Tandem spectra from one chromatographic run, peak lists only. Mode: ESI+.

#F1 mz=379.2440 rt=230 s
343.196, 34 / 334.166, 32 / 297.163, 34 / 290.108, 35 / 225.151, 50 / 177.165, 34 / 154.021, 31 / 152.102, 35 / 139.051, 100 / 121.040, 61

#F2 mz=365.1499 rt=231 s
363.177, 87 / 349.177, 79 / 324.174, 62 / 285.185, 51 / 273.154, 62 / 225.091, 56 / 193.128, 100 / 189.066, 54 / 181.047, 51 / 105.069, 74

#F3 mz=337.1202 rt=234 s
335.218, 65 / 335.178, 100 / 335.122, 28 / 303.160, 28 / 281.257, 27 / 279.064, 25 / 277.171, 42 / 253.022, 27 / 138.131, 27 / 99.044, 25

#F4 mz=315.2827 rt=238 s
213.203, 19 / 212.201, 100 / 177.088, 3 / 150.062, 4 / 149.059, 25 / 149.024, 3 / 105.033, 7

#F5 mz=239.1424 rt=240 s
164.079, 15 / 163.076, 100 / 106.037, 3 / 105.034, 40

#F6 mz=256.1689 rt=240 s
165.083, 4 / 164.079, 16 / 163.076, 100 / 105.033, 24

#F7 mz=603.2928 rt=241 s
601.306, 6 / 366.144, 17 / 365.136, 100 / 263.117, 5 / 261.111, 26 / 178.999, 5 / 177.065, 5 / 173.056, 5 / 107.086, 5 / 105.032, 5

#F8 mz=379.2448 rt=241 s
293.191, 53 / 258.105, 60 / 231.072, 58 / 187.149, 58 / 177.165, 58 / 162.068, 53 / 139.050, 100 / 137.094, 82 / 126.098, 58 / 121.042, 89

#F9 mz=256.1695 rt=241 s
164.078, 11 / 163.075, 100 / 105.033, 22

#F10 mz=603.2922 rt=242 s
430.141, 8 / 385.132, 8 / 367.144, 10 / 366.140, 22 / 365.136, 100 / 279.180, 8 / 262.113, 12 / 261.109, 17 / 219.142, 8 / 116.072, 7

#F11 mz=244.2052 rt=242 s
227.182, 33 / 226.180, 100 / 210.156, 12 / 209.150, 11 / 208.168, 26 / 198.185, 12 / 191.145, 8 / 181.158, 13 / 180.175, 24 / 163.149, 13

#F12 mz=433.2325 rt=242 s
389.176, 34 / 338.128, 18 / 261.134, 18 / 231.118, 34 / 227.129, 34 / 217.105, 36 / 171.102, 19 / 155.070, 100 / 113.061, 20 / 111.043, 58

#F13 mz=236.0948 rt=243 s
217.108, 12 / 214.084, 12 / 181.043, 12 / 173.074, 10 / 163.075, 100 / 159.032, 9 / 155.071, 18 / 127.079, 11 / 117.093, 9 / 105.033, 49

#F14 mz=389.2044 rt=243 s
331.152, 39 / 261.130, 37 / 249.087, 39 / 227.031, 39 / 185.012, 41 / 167.027, 41 / 155.072, 100 / 153.087, 41 / 149.024, 44 / 97.102, 54

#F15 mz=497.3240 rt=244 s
494.335, 9 / 476.322, 14 / 337.094, 9 / 315.238, 10 / 267.912, 11 / 262.116, 14 / 261.108, 100 / 189.131, 10 / 156.077, 9 / 110.071, 16

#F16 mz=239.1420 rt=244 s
237.084, 3 / 164.078, 10 / 163.076, 100 / 117.091, 14 / 105.034, 12

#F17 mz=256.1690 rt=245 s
239.127, 7 / 164.079, 12 / 163.075, 100 / 117.091, 16 / 106.035, 9 / 105.033, 28

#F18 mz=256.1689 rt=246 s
239.130, 5 / 164.079, 10 / 163.076, 100 / 117.091, 14 / 105.033, 18

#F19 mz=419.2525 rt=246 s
402.223, 19 / 401.218, 100 / 383.203, 45 / 247.137, 13 / 245.139, 55 / 231.121, 53 / 227.127, 77 / 213.110, 30 / 175.096, 18 / 171.097, 15

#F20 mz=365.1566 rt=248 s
363.183, 71 / 333.156, 51 / 267.264, 51 / 243.098, 71 / 241.212, 49 / 218.066, 51 / 167.072, 100 / 164.000, 49 / 139.108, 56 / 122.039, 47

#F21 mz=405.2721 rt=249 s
388.239, 40 / 387.237, 100 / 369.227, 27 / 246.140, 10 / 245.137, 35 / 227.128, 19 / 217.144, 28 / 189.112, 11 / 171.101, 6 / 125.096, 7

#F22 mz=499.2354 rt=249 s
261.109, 100 / 259.085, 33 / 250.039, 35 / 245.068, 30 / 215.119, 24 / 209.091, 27 / 205.128, 26 / 199.063, 24 / 177.133, 24 / 141.091, 27

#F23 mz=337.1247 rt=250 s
335.223, 100 / 335.159, 67 / 335.119, 56 / 318.174, 59 / 244.136, 54 / 244.073, 67 / 207.977, 62 / 194.104, 67 / 186.937, 54 / 137.059, 54

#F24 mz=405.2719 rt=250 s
388.241, 14 / 387.239, 100 / 371.230, 10 / 369.225, 26 / 245.141, 35 / 227.128, 20 / 217.143, 22 / 189.115, 17 / 171.100, 10 / 125.094, 11

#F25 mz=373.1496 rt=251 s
343.081, 85 / 327.052, 48 / 316.086, 39 / 315.081, 83 / 271.066, 43 / 254.089, 39 / 211.831, 36 / 163.075, 83 / 153.020, 100 / 125.021, 55

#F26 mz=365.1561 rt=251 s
363.221, 81 / 342.375, 88 / 248.150, 92 / 233.111, 100 / 217.201, 81 / 195.111, 96 / 155.104, 100 / 121.099, 96 / 109.099, 88 / 105.034, 73

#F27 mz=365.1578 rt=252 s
363.191, 96 / 265.140, 96 / 247.080, 88 / 197.113, 92 / 173.999, 88 / 151.074, 100 / 146.039, 100 / 141.054, 96 / 137.091, 88 / 137.063, 92

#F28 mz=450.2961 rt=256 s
416.238, 22 / 415.233, 51 / 398.227, 7 / 397.223, 21 / 246.142, 13 / 245.139, 100 / 227.128, 60 / 171.103, 6 / 125.096, 5 / 121.040, 6

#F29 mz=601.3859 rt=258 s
365.137, 4 / 285.175, 4 / 284.174, 19 / 283.170, 100 / 189.128, 20 / 147.079, 7 / 133.064, 4 / 121.064, 4 / 108.053, 6 / 107.049, 37

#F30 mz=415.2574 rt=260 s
413.258, 35 / 398.224, 47 / 354.274, 30 / 269.137, 25 / 263.133, 25 / 227.128, 100 / 207.147, 29 / 189.115, 26 / 171.103, 30 / 125.093, 42

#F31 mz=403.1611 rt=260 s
373.081, 85 / 343.111, 79 / 327.088, 94 / 327.050, 79 / 323.155, 91 / 301.062, 82 / 299.061, 100 / 178.063, 82 / 165.062, 88 / 156.812, 79

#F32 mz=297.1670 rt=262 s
295.151, 9 / 275.256, 11 / 258.252, 19 / 257.248, 59 / 255.166, 9 / 239.238, 10 / 133.062, 12 / 109.101, 11 / 108.052, 29 / 107.049, 100

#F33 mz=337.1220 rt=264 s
335.186, 50 / 335.134, 100 / 324.919, 46 / 321.203, 48 / 317.104, 46 / 290.091, 52 / 285.087, 63 / 245.087, 52 / 175.120, 46 / 117.072, 46

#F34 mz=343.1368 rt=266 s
313.071, 48 / 285.072, 100 / 214.062, 32 / 199.023, 35 / 181.013, 46 / 171.031, 33 / 163.075, 91 / 153.018, 98 / 125.024, 56 / 105.034, 59

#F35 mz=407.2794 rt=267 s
405.217, 32 / 389.240, 36 / 371.242, 34 / 229.136, 21 / 205.127, 23 / 145.125, 21 / 139.050, 100 / 121.040, 82 / 96.094, 20 / 93.044, 27

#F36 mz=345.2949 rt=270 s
343.120, 4 / 299.274, 5 / 291.192, 4 / 261.099, 4 / 227.219, 14 / 226.216, 100 / 164.076, 8 / 163.074, 32 / 136.060, 4 / 105.032, 8

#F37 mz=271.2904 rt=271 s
254.247, 15 / 249.037, 6 / 248.119, 7 / 241.235, 8 / 240.232, 100 / 237.184, 5 / 205.154, 5 / 159.073, 5 / 131.106, 5 / 121.103, 5

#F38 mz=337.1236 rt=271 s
335.219, 100 / 335.122, 73 / 191.069, 54 / 185.978, 61 / 183.177, 56 / 153.134, 66 / 151.147, 51 / 145.065, 66 / 128.091, 51 / 98.069, 56

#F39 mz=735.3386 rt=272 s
371.218, 44 / 346.193, 44 / 254.143, 100 / 250.162, 46 / 184.015, 42 / 177.110, 85 / 168.102, 44 / 141.089, 58 / 133.090, 56 / 123.045, 49

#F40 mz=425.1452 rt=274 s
423.230, 52 / 422.300, 43 / 422.219, 52 / 373.305, 45 / 365.285, 64 / 263.091, 43 / 255.123, 43 / 240.234, 100 / 221.115, 41 / 195.133, 41

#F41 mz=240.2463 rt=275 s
184.077, 22 / 183.102, 23 / 163.075, 100 / 149.099, 25 / 147.064, 24 / 111.049, 25 / 109.106, 35 / 105.075, 23 / 97.994, 30 / 95.087, 43

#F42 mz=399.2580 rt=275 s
388.103, 72 / 343.053, 77 / 324.064, 70 / 314.038, 77 / 299.079, 81 / 289.106, 70 / 287.054, 100 / 225.057, 70 / 189.110, 79 / 125.096, 100

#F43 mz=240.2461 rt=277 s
224.043, 44 / 195.100, 49 / 191.006, 58 / 183.171, 58 / 164.078, 87 / 163.078, 84 / 113.963, 44 / 107.083, 53 / 106.043, 42 / 105.033, 100

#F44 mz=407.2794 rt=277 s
405.241, 36 / 405.153, 36 / 253.091, 25 / 241.075, 35 / 149.026, 24 / 139.050, 100 / 121.099, 25 / 121.042, 55 / 105.073, 29 / 93.044, 34

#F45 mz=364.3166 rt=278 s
359.242, 85 / 325.687, 85 / 266.135, 81 / 243.092, 81 / 198.119, 85 / 173.147, 81 / 165.061, 77 / 164.079, 100 / 126.986, 85 / 95.062, 88

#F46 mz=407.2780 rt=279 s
405.234, 30 / 405.141, 54 / 404.141, 71 / 374.086, 21 / 343.111, 17 / 215.198, 17 / 140.055, 16 / 139.049, 100 / 121.039, 54 / 93.046, 42

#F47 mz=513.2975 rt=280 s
479.316, 47 / 471.195, 49 / 465.002, 45 / 461.323, 100 / 425.126, 65 / 261.114, 67 / 233.083, 45 / 201.125, 45 / 172.917, 45 / 165.089, 84

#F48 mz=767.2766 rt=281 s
426.120, 23 / 425.120, 100 / 396.085, 13 / 395.074, 14 / 366.142, 12 / 366.102, 11 / 365.132, 43 / 365.101, 59 / 355.214, 13 / 128.080, 10

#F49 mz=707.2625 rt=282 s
703.453, 5 / 684.377, 5 / 396.249, 8 / 366.139, 8 / 366.101, 31 / 365.132, 12 / 365.100, 100 / 336.062, 6 / 335.053, 11 / 206.123, 4

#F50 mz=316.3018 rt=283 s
298.278, 8 / 281.265, 22 / 280.263, 100 / 279.196, 11 / 278.250, 13 / 251.258, 9 / 250.251, 22 / 197.189, 13 / 149.059, 27 / 105.032, 10

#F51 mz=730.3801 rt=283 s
714.325, 40 / 713.311, 96 / 493.539, 38 / 433.202, 33 / 316.288, 59 / 237.086, 44 / 219.075, 100 / 213.106, 32 / 155.069, 80 / 118.079, 46

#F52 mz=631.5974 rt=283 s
318.285, 5 / 317.286, 11 / 316.285, 100 / 298.273, 16 / 281.267, 8 / 280.265, 25 / 278.248, 6 / 260.236, 11 / 250.247, 6 / 121.094, 5

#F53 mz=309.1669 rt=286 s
277.123, 49 / 255.102, 55 / 235.073, 100 / 185.095, 67 / 162.067, 89 / 161.059, 52 / 157.064, 47 / 137.060, 59 / 133.064, 60 / 119.047, 56

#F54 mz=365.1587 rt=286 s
347.189, 100 / 327.242, 51 / 265.114, 56 / 243.095, 56 / 229.079, 46 / 174.054, 46 / 170.061, 59 / 127.110, 61 / 123.043, 49 / 105.034, 49

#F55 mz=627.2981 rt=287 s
540.334, 73 / 449.149, 73 / 371.095, 87 / 348.101, 73 / 283.160, 80 / 280.164, 73 / 253.148, 100 / 231.051, 73 / 217.119, 83 / 147.076, 73

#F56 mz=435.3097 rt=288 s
433.256, 51 / 433.154, 100 / 417.274, 57 / 404.104, 27 / 345.059, 30 / 344.685, 41 / 214.129, 26 / 165.061, 27 / 139.050, 37 / 111.078, 26

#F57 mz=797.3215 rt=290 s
646.976, 7 / 455.132, 65 / 425.087, 10 / 367.137, 8 / 366.140, 34 / 365.135, 100 / 346.248, 6 / 344.106, 7 / 301.052, 7 / 109.065, 7

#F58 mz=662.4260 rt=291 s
649.307, 21 / 455.119, 11 / 332.202, 9 / 231.251, 24 / 230.248, 100 / 217.101, 13 / 173.082, 13 / 171.105, 8 / 155.069, 18 / 111.044, 11

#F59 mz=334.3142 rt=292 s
332.315, 100 / 316.286, 84 / 298.273, 18 / 280.255, 12 / 279.229, 13 / 276.092, 13 / 270.281, 21 / 167.103, 12 / 149.058, 59 / 105.033, 18

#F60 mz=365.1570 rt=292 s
347.200, 87 / 346.231, 83 / 345.206, 83 / 273.186, 100 / 243.136, 96 / 230.112, 96 / 195.122, 96 / 145.024, 79 / 123.041, 83 / 106.037, 87

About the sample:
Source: Homo sapiens
Acquired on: maXis
Material: skin swab
Dataset: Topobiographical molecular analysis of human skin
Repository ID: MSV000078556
